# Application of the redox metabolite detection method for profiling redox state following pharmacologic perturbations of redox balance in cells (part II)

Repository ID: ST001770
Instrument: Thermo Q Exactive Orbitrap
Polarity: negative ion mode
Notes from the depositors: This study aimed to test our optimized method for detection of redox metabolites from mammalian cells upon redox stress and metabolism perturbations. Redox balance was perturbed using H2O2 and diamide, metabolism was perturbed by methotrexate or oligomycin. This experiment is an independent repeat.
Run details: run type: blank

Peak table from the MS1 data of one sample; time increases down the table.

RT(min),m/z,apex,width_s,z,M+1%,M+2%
6.39,170.082,3.0e4,20,-,-,-
6.39,105.960,2.8e4,50,-,-,-
6.39,215.093,2.7e4,20,-,-,-
6.39,111.020,2.7e4,9,-,-,-
6.39,166.016,2.6e4,17,-,-,-
6.39,162.983,2.3e4,17,-,-,-
6.39,267.160,2.1e4,20,-,-,-
6.39,125.900,1.9e4,24,-,-,-
6.39,336.901,1.9e4,11,-,-,-
6.39,100.040,1.8e4,9,-,-,-
6.39,294.913,1.7e4,17,-,-,-
6.42,93.019,3.7e4,31,-,-,-
6.42,173.958,2.6e4,20,-,-,-
6.42,628.773,2.3e4,20,-,-,-
6.42,97.030,2.3e4,17,-,-,-
6.42,186.158,2.3e4,9,-,-,-
6.42,378.987,2.2e4,4,-,-,-
6.42,122.025,2.2e4,11,-,-,-
6.42,580.813,2.2e4,17,-,-,-
6.42,229.072,2.0e4,22,-,-,-
6.46,167.071,3.2e4,76,-,-,-
6.46,298.047,3.1e4,13,-,-,-
6.46,418.867,3.0e4,7,-,-,-
6.46,216.934,2.6e4,13,-,-,-
6.46,236.870,2.4e4,7,-,-,-
6.46,540.820,2.3e4,26,-,-,-
6.46,486.991,2.1e4,9,-,-,-
6.46,273.917,2.1e4,13,-,-,-
6.46,611.959,2.0e4,20,-,-,-
6.46,283.256,1.8e4,13,-,-,-
6.50,166.041,2.8e4,9,-,-,-
6.50,562.800,2.8e4,20,-,-,-
6.50,335.900,2.8e4,44,-,-,-
6.50,366.941,2.2e4,9,-,-,-
6.50,381.027,2.1e4,13,-,-,-
6.50,165.056,2.1e4,13,-,-,-
6.50,476.828,1.9e4,7,-,-,-
6.50,240.059,1.8e4,20,-,-,-
6.50,313.910,1.7e4,7,-,-,-
6.53,105.989,3.6e4,15,-,-,-
6.53,251.148,3.4e4,12,-,-,-
6.53,244.986,2.6e4,7,-,-,-
6.53,295.138,2.5e4,20,-,-,-
6.53,256.927,2.4e4,22,-,-,-
6.53,355.873,2.1e4,9,-,-,-
6.53,231.176,2.0e4,11,-,-,-
6.53,234.150,2.0e4,4,-,-,-
6.53,179.072,2.0e4,11,-,-,-
6.53,402.873,1.9e4,7,-,-,-
6.53,258.052,1.9e4,20,-,-,-
6.53,527.973,1.7e4,17,-,-,-
6.57,824.729,3.5e4,15,-,-,-
6.57,189.943,3.5e4,22,-,-,-
6.57,189.077,3.1e4,55,-,-,-
6.57,121.066,3.0e4,9,-,-,-
6.57,197.097,2.9e4,9,-,-,-
6.57,352.004,2.3e4,9,-,-,-
6.57,224.916,2.2e4,7,-,-,-
6.57,322.899,1.9e4,11,-,-,-
6.57,221.150,1.8e4,8,-,-,-
6.57,384.876,1.8e4,31,-,-,-
6.57,222.077,1.8e4,11,-,-,-
6.57,241.108,1.8e4,4,-,-,-
6.57,231.088,1.8e4,4,-,-,-
6.57,542.799,1.7e4,11,-,-,-
6.60,116.080,3.8e4,138,-,-,-
6.60,162.894,3.6e4,48,-,-,-
6.60,291.895,3.2e4,10,-,-,-
6.60,118.051,2.6e4,42,-,-,-
6.60,114.902,2.4e4,24,-,-,-
6.60,156.067,2.3e4,22,-,-,-
6.60,93.019,2.1e4,11,-,-,-
6.60,270.101,2.0e4,7,-,-,-
6.60,239.165,2.0e4,28,-,-,-
6.60,249.997,2.0e4,11,-,-,-
6.60,492.872,1.7e4,4,-,-,-
6.64,214.189,3.0e4,50,-,-,-
6.64,163.113,2.4e4,15,-,-,-
6.64,158.082,2.2e4,13,-,-,-
6.64,328.169,1.8e4,9,-,-,-
6.68,193.087,2.2e4,9,-,-,-
6.68,182.931,2.2e4,13,-,-,-
6.68,355.873,2.2e4,9,-,-,-
6.68,500.815,2.1e4,26,-,-,-
6.68,203.093,2.1e4,9,-,-,-
6.68,294.912,1.8e4,11,-,-,-
6.71,232.925,3.7e4,4,-,-,-
6.71,211.171,3.4e4,22,-,-,-
6.71,540.820,2.9e4,10,-,-,-
6.71,134.973,2.9e4,11,-,-,-
6.71,166.016,2.8e4,17,-,-,-
6.71,221.182,2.4e4,9,-,-,-
6.71,310.973,2.2e4,8,-,-,-
6.71,251.016,1.9e4,9,-,-,-
6.71,331.894,1.9e4,4,-,-,-
6.71,96.985,1.8e4,9,-,-,-
6.71,266.152,1.8e4,7,-,-,-
6.71,315.056,1.7e4,13,-,-,-
6.75,131.926,3.2e4,17,-,-,-
6.75,153.056,3.1e4,35,-,-,-
6.75,126.092,3.0e4,11,-,-,-
6.75,165.092,2.9e4,15,-,-,-
6.75,244.875,2.7e4,4,-,-,-
6.75,79.957,2.6e4,20,-,-,-
6.75,243.160,2.5e4,13,-,-,-
6.75,267.160,2.4e4,17,-,-,-
6.75,362.892,1.9e4,20,-,-,-
6.75,74.033,1.9e4,9,-,-,-
6.75,254.076,1.9e4,7,-,-,-
6.75,264.908,1.8e4,13,-,-,-
6.75,269.212,1.7e4,11,-,-,-
6.79,72.993,3.0e4,13,-,-,-
6.79,186.115,2.6e4,15,-,-,-
6.79,125.024,2.5e4,20,-,-,-
6.79,444.199,2.5e4,9,-,-,-
6.79,158.090,2.4e4,17,-,-,-
6.79,139.040,2.3e4,9,-,-,-
6.79,824.730,2.2e4,20,-,-,-
6.79,89.043,2.2e4,13,-,-,-
6.79,645.880,1.8e4,9,-,-,-
6.82,118.927,3.3e4,24,-,-,-
6.82,170.082,3.2e4,15,-,-,-
6.82,169.135,2.9e4,46,-,-,-
6.82,145.984,2.8e4,22,-,-,-
6.82,344.878,2.6e4,24,-,-,-
6.82,605.887,2.5e4,7,-,-,-
6.82,186.158,2.3e4,13,-,-,-
6.82,242.873,2.3e4,9,-,-,-
6.82,476.828,2.3e4,11,-,-,-
6.82,336.901,2.2e4,9,-,-,-
6.82,313.015,2.0e4,7,-,-,-
6.82,490.302,1.8e4,13,-,-,-
6.82,413.950,1.8e4,17,-,-,-
6.86,213.077,3.0e4,52,-,-,-
6.86,224.916,2.5e4,14,-,-,-
6.86,166.041,2.3e4,17,-,-,-
6.86,262.153,2.3e4,11,-,-,-
6.86,293.196,2.1e4,11,-,-,-
6.86,178.054,2.0e4,15,-,-,-
6.86,231.175,1.8e4,9,-,-,-
6.86,227.165,1.8e4,7,-,-,-
6.86,492.872,1.8e4,15,-,-,-
6.90,120.057,2.3e4,26,-,-,-
6.90,156.067,2.2e4,31,-,-,-
6.90,295.138,2.1e4,15,-,-,-
6.90,228.938,1.8e4,14,-,-,-
6.90,92.025,1.8e4,22,-,-,-
6.90,255.124,1.8e4,7,-,-,-
6.92,294.912,1.9e4,15,-,-,-
6.93,215.129,3.0e4,15,-,-,-
6.93,441.864,2.7e4,11,-,-,-
6.93,88.040,2.6e4,31,-,-,-
6.93,179.035,2.3e4,9,-,-,-
6.93,277.145,2.2e4,7,-,-,-
6.93,222.158,1.9e4,11,-,-,-
6.93,296.908,1.9e4,26,-,-,-
6.93,303.903,1.8e4,7,-,-,-
6.93,120.972,1.8e4,9,-,-,-
6.97,695.880,3.0e4,59,-,-,-
6.97,159.030,2.8e4,50,-,-,-
6.97,191.108,2.7e4,26,-,-,-
6.97,239.871,2.4e4,20,-,-,-
6.97,267.233,2.1e4,11,-,-,-
6.97,241.181,1.8e4,13,-,-,-
6.97,239.202,1.7e4,13,-,-,-
7.00,105.989,3.7e4,15,-,-,-
7.00,99.009,3.3e4,103,-,-,-
7.00,103.004,3.1e4,55,-,-,-
7.00,232.925,2.8e4,9,-,-,-
7.00,249.997,2.5e4,20,-,-,-
7.00,180.990,2.1e4,11,-,-,-
7.00,295.228,1.9e4,13,-,-,-
7.00,243.087,1.9e4,15,-,-,-
7.00,356.191,1.8e4,11,-,-,-
7.00,397.199,1.8e4,9,-,-,-
7.00,251.016,1.7e4,11,-,-,-
7.04,295.907,3.3e4,8,-,-,-
7.04,168.030,3.2e4,15,-,-,-
7.04,109.041,2.2e4,24,-,-,-
7.04,158.082,2.0e4,9,-,-,-
7.04,313.079,1.9e4,17,-,-,-
7.08,242.873,2.7e4,10,-,-,-
7.08,134.973,2.5e4,22,-,-,-
7.08,125.024,2.5e4,24,-,-,-
7.08,368.884,2.4e4,7,-,-,-
7.08,93.018,2.4e4,22,-,-,-
7.08,375.870,2.2e4,7,-,-,-
7.08,269.139,1.9e4,11,-,-,-
7.08,330.881,1.7e4,7,-,-,-
7.11,311.891,3.1e4,11,-,-,-
7.11,215.129,2.7e4,26,-,-,-
7.11,229.072,2.5e4,20,-,-,-
7.11,270.252,2.4e4,7,-,-,-
7.11,258.052,2.2e4,11,-,-,-
7.11,262.153,2.2e4,9,-,-,-
7.11,239.202,2.1e4,7,-,-,-
7.11,123.045,2.1e4,17,-,-,-
7.11,256.927,2.0e4,10,-,-,-
7.11,408.855,1.8e4,11,-,-,-
7.15,170.082,2.4e4,11,-,-,-
7.15,167.054,2.3e4,20,-,-,-
7.15,186.158,2.2e4,17,-,-,-
7.15,243.087,2.2e4,7,-,-,-
7.15,355.098,2.0e4,7,-,-,-
7.15,134.072,2.0e4,9,-,-,-
7.15,159.894,2.0e4,15,-,-,-
7.15,145.014,1.9e4,13,-,-,-
7.15,140.981,1.8e4,11,-,-,-
7.15,144.067,1.7e4,13,-,-,-
7.19,116.035,3.6e4,42,-,-,-
7.19,268.119,1.8e4,11,-,-,-
7.22,149.061,3.5e4,124,-,-,-
7.22,192.103,2.7e4,20,-,-,-
7.22,178.096,2.6e4,17,-,-,-
7.22,182.931,2.2e4,13,-,-,-
7.22,195.139,2.0e4,11,-,-,-
7.22,280.237,1.9e4,9,-,-,-
7.22,462.994,1.8e4,9,-,-,-
7.26,111.009,3.3e4,20,-,-,-
7.26,216.934,2.9e4,17,-,-,-
7.26,196.903,2.8e4,9,-,-,-
7.26,118.927,2.8e4,42,-,-,-
7.26,262.145,2.4e4,9,-,-,-
7.26,315.057,2.4e4,10,-,-,-
7.26,132.868,2.3e4,11,-,-,-
7.26,158.091,2.2e4,9,-,-,-
7.26,250.152,2.1e4,17,-,-,-
7.26,88.040,2.1e4,9,-,-,-
7.26,490.874,2.1e4,9,-,-,-
7.26,267.233,2.0e4,13,-,-,-
7.26,121.066,2.0e4,17,-,-,-
7.26,522.250,1.9e4,11,-,-,-
7.26,328.169,1.8e4,9,-,-,-
7.30,179.989,2.7e4,26,-,-,-
7.30,165.092,2.4e4,20,-,-,-
7.30,118.051,2.2e4,20,-,-,-
7.30,309.174,2.2e4,11,-,-,-
7.30,336.889,2.1e4,11,-,-,-
7.30,244.875,2.1e4,13,-,-,-
7.30,138.911,2.1e4,24,-,-,-
7.30,248.927,2.1e4,7,-,-,-
7.30,112.999,1.9e4,17,-,-,-
7.30,385.866,1.8e4,4,-,-,-
7.30,235.181,1.7e4,11,-,-,-
7.33,538.197,3.8e4,10,-,-,-
7.33,140.072,3.7e4,122,-,-,-
7.33,163.040,3.1e4,55,-,-,-
7.33,159.030,3.0e4,17,-,-,-
7.33,105.989,2.7e4,15,-,-,-
7.33,85.004,2.7e4,13,-,-,-
7.33,170.102,2.3e4,11,-,-,-
7.33,221.182,2.2e4,17,-,-,-
7.33,269.212,1.8e4,11,-,-,-
7.33,122.025,1.8e4,9,-,-,-
7.37,170.082,3.3e4,66,-,-,-
7.37,93.019,2.9e4,22,-,-,-
7.37,166.062,2.1e4,13,-,-,-
7.37,264.908,2.1e4,20,-,-,-
7.37,364.874,2.0e4,7,-,-,-
7.37,254.919,1.8e4,7,-,-,-
7.37,527.973,1.8e4,7,-,-,-
7.37,190.943,1.7e4,9,-,-,-
7.41,153.042,3.6e4,13,-,-,-
7.41,116.035,3.5e4,9,-,-,-
7.41,107.934,3.4e4,59,-,-,-
7.41,105.960,3.4e4,28,-,-,-
7.41,249.997,3.0e4,11,-,-,-
7.41,239.872,2.5e4,7,-,-,-
7.41,166.016,2.4e4,24,-,-,-
7.41,240.144,2.2e4,13,-,-,-
7.41,251.016,2.0e4,14,-,-,-
7.41,244.985,1.9e4,7,-,-,-
7.41,227.165,1.9e4,11,-,-,-
7.41,231.088,1.8e4,11,-,-,-
7.41,444.199,1.8e4,9,-,-,-
7.41,346.846,1.8e4,8,-,-,-
7.41,226.109,1.7e4,9,-,-,-
7.44,207.012,2.4e4,37,-,-,-
7.44,314.900,2.3e4,9,-,-,-
7.44,74.033,2.2e4,20,-,-,-
7.44,322.899,2.2e4,7,-,-,-
7.44,125.024,2.2e4,11,-,-,-
7.44,88.040,2.1e4,20,-,-,-
7.44,243.160,2.0e4,7,-,-,-
7.44,193.087,1.9e4,13,-,-,-
7.44,386.838,1.7e4,15,-,-,-
7.48,236.871,3.1e4,9,-,-,-
7.48,267.233,1.8e4,15,-,-,-
7.48,239.066,1.7e4,7,-,-,-
7.51,215.093,3.1e4,33,-,-,-
7.51,145.984,2.6e4,22,-,-,-
7.51,163.113,2.6e4,13,-,-,-
7.51,540.820,2.4e4,13,-,-,-
7.51,93.018,2.4e4,11,-,-,-
7.51,227.093,2.2e4,17,-,-,-
7.51,93.001,2.2e4,15,-,-,-
7.51,376.907,2.1e4,11,-,-,-
7.51,244.875,2.0e4,9,-,-,-
7.51,484.851,1.9e4,9,-,-,-
7.55,182.964,2.7e4,13,-,-,-
7.55,213.150,2.7e4,11,-,-,-
7.55,611.959,2.5e4,22,-,-,-
7.55,336.889,2.4e4,9,-,-,-
7.55,167.054,2.3e4,9,-,-,-
7.55,112.040,2.1e4,9,-,-,-
7.55,381.204,2.1e4,11,-,-,-
7.55,86.025,1.8e4,9,-,-,-
7.55,158.944,1.8e4,9,-,-,-
7.59,229.935,3.8e4,21,-,-,-
7.59,344.877,3.1e4,5,-,-,-
7.59,84.991,2.9e4,11,-,-,-
7.59,313.079,2.5e4,5,-,-,-
7.59,355.873,2.4e4,11,-,-,-
7.59,230.936,2.3e4,17,-,-,-
7.59,192.103,2.1e4,9,-,-,-
7.59,250.152,2.1e4,7,-,-,-
7.59,370.873,1.8e4,7,-,-,-
7.59,356.191,1.8e4,7,-,-,-
7.59,309.174,1.7e4,13,-,-,-
7.59,267.160,1.7e4,17,-,-,-
7.62,186.115,3.5e4,46,-,-,-
7.62,189.943,3.2e4,59,-,-,-
7.62,116.035,3.2e4,22,-,-,-
7.62,232.925,2.5e4,13,-,-,-
7.62,209.031,2.3e4,13,-,-,-
7.62,247.170,2.2e4,11,-,-,-
7.62,278.176,1.9e4,9,-,-,-
7.62,156.895,1.9e4,9,-,-,-
7.62,270.102,1.8e4,4,-,-,-
7.62,241.181,1.7e4,13,-,-,-
7.66,214.189,3.3e4,15,-,-,-
7.66,221.082,2.7e4,7,-,-,-
7.66,231.176,2.7e4,9,-,-,-
7.66,215.129,2.6e4,17,-,-,-
7.66,191.108,2.5e4,20,-,-,-
7.66,211.170,2.3e4,9,-,-,-
7.66,93.019,2.2e4,15,-,-,-
7.66,433.950,2.0e4,20,-,-,-
7.66,243.124,1.9e4,7,-,-,-
7.66,243.160,1.9e4,35,-,-,-
7.66,304.892,1.8e4,10,-,-,-
7.66,373.063,1.8e4,13,-,-,-
7.70,169.135,3.6e4,39,-,-,-
7.70,242.221,3.3e4,12,-,-,-
7.70,189.077,3.2e4,26,-,-,-
7.70,213.150,3.1e4,9,-,-,-
7.70,364.874,3.0e4,18,-,-,-
7.70,164.036,2.5e4,17,-,-,-
7.70,824.730,2.4e4,9,-,-,-
7.70,296.908,2.2e4,9,-,-,-
7.70,120.057,1.9e4,13,-,-,-
7.70,228.938,1.8e4,9,-,-,-
7.70,204.971,1.8e4,11,-,-,-
7.70,411.959,1.7e4,15,-,-,-
7.73,130.051,3.0e4,57,-,-,-
7.73,244.985,1.8e4,7,-,-,-
7.73,262.145,1.8e4,4,-,-,-
7.73,237.150,1.7e4,15,-,-,-
7.73,492.871,1.7e4,20,-,-,-
7.77,166.041,2.8e4,52,-,-,-
7.77,160.893,2.3e4,26,-,-,-
7.77,222.077,2.2e4,7,-,-,-
7.77,139.040,2.2e4,17,-,-,-
7.77,295.138,2.1e4,15,-,-,-
7.77,120.972,2.1e4,44,-,-,-
7.77,256.927,2.1e4,7,-,-,-
7.77,112.040,1.9e4,11,-,-,-
7.77,368.871,1.8e4,15,-,-,-
7.81,197.118,3.0e4,28,-,-,-
7.81,370.874,2.8e4,7,-,-,-
7.81,398.931,2.7e4,30,-,-,-
7.81,375.870,2.3e4,11,-,-,-
7.81,438.923,2.2e4,7,-,-,-
7.81,178.054,2.0e4,9,-,-,-
7.81,193.087,2.0e4,15,-,-,-
7.81,229.072,1.8e4,15,-,-,-
7.81,356.885,1.8e4,17,-,-,-
7.81,125.900,1.8e4,9,-,-,-
7.81,640.778,1.8e4,7,-,-,-
7.81,344.854,1.7e4,7,-,-,-
7.84,93.018,3.2e4,24,-,-,-
7.84,173.958,3.1e4,13,-,-,-
7.84,303.903,3.0e4,10,-,-,-
7.84,177.056,2.7e4,9,-,-,-
7.84,131.926,2.7e4,50,-,-,-
7.84,239.871,2.5e4,17,-,-,-
7.84,105.960,2.5e4,22,-,-,-
7.84,149.010,2.4e4,17,-,-,-
7.84,182.964,2.4e4,13,-,-,-
7.84,93.001,2.2e4,9,-,-,-
7.84,327.181,2.2e4,37,-,-,-
7.84,165.092,2.0e4,11,-,-,-
7.84,134.973,2.0e4,15,-,-,-
7.84,280.873,1.9e4,4,-,-,-
7.84,305.212,1.8e4,13,-,-,-
7.84,524.830,1.8e4,31,-,-,-
7.84,258.052,1.8e4,9,-,-,-
7.84,240.059,1.7e4,11,-,-,-
7.88,118.927,3.9e4,103,-,-,-
7.88,216.124,3.4e4,22,-,-,-
